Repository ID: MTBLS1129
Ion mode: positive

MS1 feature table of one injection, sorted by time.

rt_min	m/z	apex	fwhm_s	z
10.65	68.994	1.2e4	20	-
10.65	259.892	5.4e3	5	-
10.66	118.065	1.6e4	10	-
10.66	61.008	1.2e4	9	-
10.66	149.956	8.7e3	7	-
10.66	136.463	5.0e3	8	-
10.66	184.984	4.8e3	7	-
10.66	154.004	5.5e3	13	-
10.67	156.041	8.6e3	10	-
10.67	189.959	6.2e3	2	-
10.67	258.887	1.4e4	25	-
10.67	262.915	5.3e3	4	-
10.68	82.014	9.4e3	15	-
10.68	167.549	5.1e3	19	-
10.68	219.899	3.5e4	9	-
10.68	169.977	3.4e4	26	-
10.68	275.888	1.9e4	9	-
10.68	236.942	1.2e4	3	-
10.68	189.962	5.3e3	7	-
10.69	244.949	5.9e3	10	-
10.69	89.941	5.8e3	15	-
10.69	129.067	5.4e3	29	-
10.69	232.927	1.5e4	8	-
10.69	392.814	1.5e4	7	-
10.69	347.818	1.0e4	17	-
10.69	191.940	7.0e3	51	-
10.70	123.040	1.8e4	15	-
10.70	297.873	1.1e4	13	-
10.70	257.975	4.7e3	10	-
10.70	112.956	3.2e4	13	-
10.70	231.904	7.7e3	5	-
10.70	244.946	5.6e3	3	-
10.70	325.868	5.2e3	11	-
10.71	260.925	2.6e4	8	-
10.71	167.013	2.5e4	18	-
10.71	176.971	1.0e4	15	-
10.71	73.532	6.0e3	10	-
10.71	126.102	8.7e3	8	-
10.71	56.966	5.5e3	13	-
10.72	208.943	3.6e4	14	1
10.72	168.025	5.0e3	4	-
10.73	148.976	7.7e3	15	-
10.74	171.992	1.8e4	19	-
10.74	236.939	1.2e4	2	-
10.77	146.979	1.2e4	15	-
10.79	302.928	8.0e3	11	-
10.79	289.922	5.1e3	3	-
10.79	261.898	6.0e3	6	-
10.79	259.895	5.6e3	3	-
10.81	218.974	1.5e4	21	-
10.83	98.512	8.8e3	22	-
10.83	115.978	6.5e3	42	-
10.84	199.976	5.1e3	25	-
10.89	248.897	6.9e3	5	-
10.89	145.956	5.9e3	8	-
10.89	276.895	1.1e4	37	-
10.89	166.470	4.9e3	23	-
10.90	318.898	1.1e4	21	-
10.91	260.925	7.4e3	2	-
10.91	155.989	6.2e3	6	-
10.91	111.970	1.5e4	3	-
10.92	234.946	9.2e3	16	-
10.92	336.908	4.9e3	23	-
10.93	323.877	5.9e3	12	-
10.93	302.930	5.6e3	12	-
10.93	247.891	4.9e3	3	-
10.93	114.966	1.4e4	40	-
10.93	261.898	6.5e3	7	-
10.93	155.991	6.2e3	3	-
10.93	277.863	5.3e3	3	-
10.94	277.870	5.7e3	3	-
10.95	260.925	7.5e3	2	-
10.95	334.870	7.2e3	21	-
10.96	236.942	8.9e3	5	-
10.96	246.864	4.6e3	9	-
10.97	236.939	9.1e3	4	-
10.97	219.899	7.8e3	3	-
10.97	260.922	7.2e3	5	-
10.97	145.956	5.8e3	24	-
10.97	72.938	4.7e3	48	-
10.98	259.895	1.1e4	6	-
10.98	295.881	4.9e3	16	-
10.99	176.971	5.5e3	7	-
11.00	316.052	3.3e4	1	-
11.00	88.951	2.7e4	1	-
11.00	198.938	1.9e4	1	-
11.00	231.905	1.1e4	3	-
11.00	368.843	7.5e3	2	-
11.00	280.100	6.3e3	2	-
11.00	229.140	5.7e3	4	-
11.01	287.888	2.6e4	23	-
11.01	200.996	1.4e4	30	-
11.01	255.942	1.3e4	3	-
11.01	247.894	5.2e3	9	-
11.03	259.895	9.9e3	7	-
11.03	261.898	5.7e3	3	-
11.04	236.070	1.9e4	6	-
11.04	260.925	6.4e3	5	-
11.04	323.879	5.7e3	14	-
11.04	155.977	5.6e3	2	-
11.05	277.863	5.2e3	9	-
11.07	176.970	5.1e3	48	-
11.08	234.946	6.5e3	16	-
11.08	195.960	6.1e3	51	-
11.09	258.887	8.8e3	8	-
11.09	236.939	8.6e3	6	-
11.10	97.968	2.2e4	5	-
11.10	260.922	5.5e3	3	-
11.11	155.976	5.6e3	6	-
11.13	305.900	6.0e3	30	-
11.13	247.894	4.8e3	23	-
11.14	219.896	6.3e3	2	-
11.15	232.927	4.9e3	6	-
11.16	261.898	4.6e3	2	-
11.18	248.900	5.4e3	4	-
11.21	232.930	4.6e3	3	-
11.22	260.925	5.0e3	3	-
11.22	273.951	1.3e4	18	-
11.23	218.974	6.0e3	9	-
11.25	236.942	8.0e3	2	-
11.26	259.895	4.6e3	3	-
11.26	158.027	3.1e4	81	-
11.26	276.895	5.0e3	16	-
11.27	231.907	5.2e3	4	-
11.28	155.975	5.0e3	4	-
11.29	236.939	8.4e3	10	-
11.30	248.900	4.5e3	3	-
11.30	248.897	4.6e3	3	-
11.31	260.925	4.9e3	3	-
11.33	219.896	5.3e3	5	-
11.34	231.907	4.9e3	2	-
11.36	257.979	5.1e3	3	-
11.36	248.900	4.5e3	2	-
11.38	261.898	5.0e3	8	-
11.44	257.975	5.7e3	4	-
11.45	165.047	6.0e3	46	-
11.45	218.974	4.9e3	12	-
11.45	231.907	4.7e3	4	-
11.48	220.023	4.8e3	8	-
11.49	260.925	4.6e3	6	-
11.50	241.977	3.7e4	2	-
11.50	88.951	3.1e4	2	-
11.50	77.037	2.4e4	1	-
11.50	198.939	2.1e4	2	-
11.50	188.917	1.5e4	3	-
11.50	100.110	1.4e4	2	-
11.50	350.831	1.2e4	2	-
11.50	476.832	1.0e4	3	-
11.50	258.887	7.3e3	2	-
11.51	236.939	8.6e3	10	-
11.52	231.904	4.7e3	4	-
11.54	237.074	4.9e3	6	-
11.58	112.978	5.5e3	6	-
11.65	272.933	5.0e3	8	-
11.65	231.907	5.2e3	11	-
11.66	237.074	5.0e3	2	-
11.70	112.956	4.7e3	3	-
11.73	230.889	9.6e3	2	-
11.74	255.942	8.9e3	13	-
11.78	236.939	7.8e3	9	-
11.81	220.169	4.6e3	4	-
11.82	290.944	7.4e3	6	-
11.82	203.031	7.1e3	2	-
11.83	236.942	6.7e3	2	-
11.86	230.889	7.7e3	4	-
11.86	236.939	7.2e3	4	-
